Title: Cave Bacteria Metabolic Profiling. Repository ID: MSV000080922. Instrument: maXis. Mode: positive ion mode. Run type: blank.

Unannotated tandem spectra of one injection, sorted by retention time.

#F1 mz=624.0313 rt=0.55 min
M/Z	393.969	475.992	477.989	540.005	558.016	622.029
INTENSITY	35	36	50	116	41	1000

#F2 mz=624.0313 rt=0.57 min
M/Z	477.987	540.004	558.014	622.029
INTENSITY	48	123	39	1000

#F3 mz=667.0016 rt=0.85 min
M/Z	393.968	478.000	539.012	540.005	540.166	558.012	572.161	622.023	623.021	624.028
INTENSITY	69	121	74	246	97	121	91	1000	180	76

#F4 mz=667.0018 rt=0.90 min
M/Z	122.991	191.955	254.921	342.836	415.974	456.228	540.006	621.815	622.027	623.032
INTENSITY	47	50	47	54	56	44	137	58	1000	122

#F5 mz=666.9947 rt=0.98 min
M/Z	294.182	391.997	432.364	540.001	598.017	602.032	622.026	623.030	624.035	637.165
INTENSITY	55	69	55	111	62	66	1000	169	75	53

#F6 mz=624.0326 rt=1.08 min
M/Z	393.968	477.988	540.004	558.015	622.029
INTENSITY	36	44	120	40	1000

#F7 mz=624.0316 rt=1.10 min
M/Z	477.987	540.005	558.014	622.029
INTENSITY	47	118	35	1000

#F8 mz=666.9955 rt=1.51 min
M/Z	116.025	157.134	235.121	270.157	349.218	353.091	390.008	622.026	622.108	623.028
INTENSITY	171	188	162	162	183	169	171	1000	205	217

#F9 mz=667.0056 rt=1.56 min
M/Z	180.114	258.900	370.004	413.967	436.017	463.161	540.007	602.014	622.024	623.047
INTENSITY	121	111	118	142	108	108	185	113	1000	156

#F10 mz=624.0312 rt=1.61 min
M/Z	477.988	540.004	558.015	622.029
INTENSITY	46	112	35	1000

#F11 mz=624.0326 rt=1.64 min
M/Z	393.969	477.988	540.004	558.014	622.029
INTENSITY	31	52	119	33	1000

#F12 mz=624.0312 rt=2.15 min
M/Z	393.968	475.991	477.988	540.005	558.016	622.029
INTENSITY	32	32	48	116	39	1000

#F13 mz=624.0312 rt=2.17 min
M/Z	393.969	475.992	477.988	540.005	558.014	622.029
INTENSITY	31	36	48	119	47	1000

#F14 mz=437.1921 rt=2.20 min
M/Z	177.912	190.860	199.025	216.899	229.074	229.158	261.929	369.194	374.254	437.192
INTENSITY	127	150	103	108	108	123	107	105	105	1000

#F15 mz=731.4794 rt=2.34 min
M/Z	176.989	184.069	195.002	289.152	327.178	396.722	538.495	563.510	591.543	592.534
INTENSITY	176	261	1000	206	173	129	132	198	346	159

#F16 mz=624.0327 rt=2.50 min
M/Z	475.991	477.989	540.005	558.015	622.028
INTENSITY	34	53	126	37	1000

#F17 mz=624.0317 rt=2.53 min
M/Z	393.969	475.993	477.988	540.004	558.016	622.028
INTENSITY	32	32	57	121	49	1000

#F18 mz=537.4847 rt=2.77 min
M/Z	95.083	109.104	184.070	211.146	236.131	283.263	327.219	534.494	535.319	537.484
INTENSITY	254	145	167	356	143	200	221	171	1000	429

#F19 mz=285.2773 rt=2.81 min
M/Z	121.102	137.131	143.086	147.117	175.112	177.162	201.123	227.139	267.207	283.202
INTENSITY	666	512	826	722	612	575	1000	512	575	895

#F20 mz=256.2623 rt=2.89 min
M/Z	102.092	107.091	116.111	120.080	131.087	144.136	163.151	186.188	254.188	256.263
INTENSITY	138	65	94	98	98	96	67	120	112	1000

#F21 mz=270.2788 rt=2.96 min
M/Z	121.065	123.081	145.100	157.102	159.116	163.109	177.173	189.125	189.166	270.279
INTENSITY	345	419	481	423	623	397	345	342	397	1000

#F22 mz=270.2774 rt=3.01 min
M/Z	121.100	133.101	145.104	161.096	163.112	188.120	201.164	255.206	258.197	270.279
INTENSITY	200	161	155	163	248	210	211	199	390	1000

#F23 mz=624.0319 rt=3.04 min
M/Z	393.970	477.988	540.005	558.015	622.029
INTENSITY	40	49	115	44	1000

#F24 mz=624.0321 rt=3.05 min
M/Z	393.969	477.988	540.005	558.014	622.030
INTENSITY	31	47	131	44	1000

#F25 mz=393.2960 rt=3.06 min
M/Z	149.023	149.097	150.028	163.148	167.039	173.070	233.129	306.135	368.187	393.299
INTENSITY	1000	52	150	49	57	54	79	52	54	56

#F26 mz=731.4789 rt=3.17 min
M/Z	164.008	184.074	195.003	537.483	538.488	539.482	563.503	591.529	592.542	731.482
INTENSITY	112	659	1000	180	108	157	270	397	415	200

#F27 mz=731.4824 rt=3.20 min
M/Z	123.116	184.073	195.003	239.240	406.327	507.274	537.490	563.499	591.531	592.535
INTENSITY	186	802	1000	195	189	151	210	445	794	229

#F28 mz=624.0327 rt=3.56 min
M/Z	393.970	455.986	475.993	477.988	540.006	558.016	622.029
INTENSITY	35	34	30	62	149	54	1000

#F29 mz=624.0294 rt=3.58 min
M/Z	393.969	475.991	477.988	540.005	558.016	622.029
INTENSITY	37	41	74	152	49	1000

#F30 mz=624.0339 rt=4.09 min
M/Z	393.969	475.992	477.987	540.004	558.016	622.029
INTENSITY	40	34	58	111	41	1000
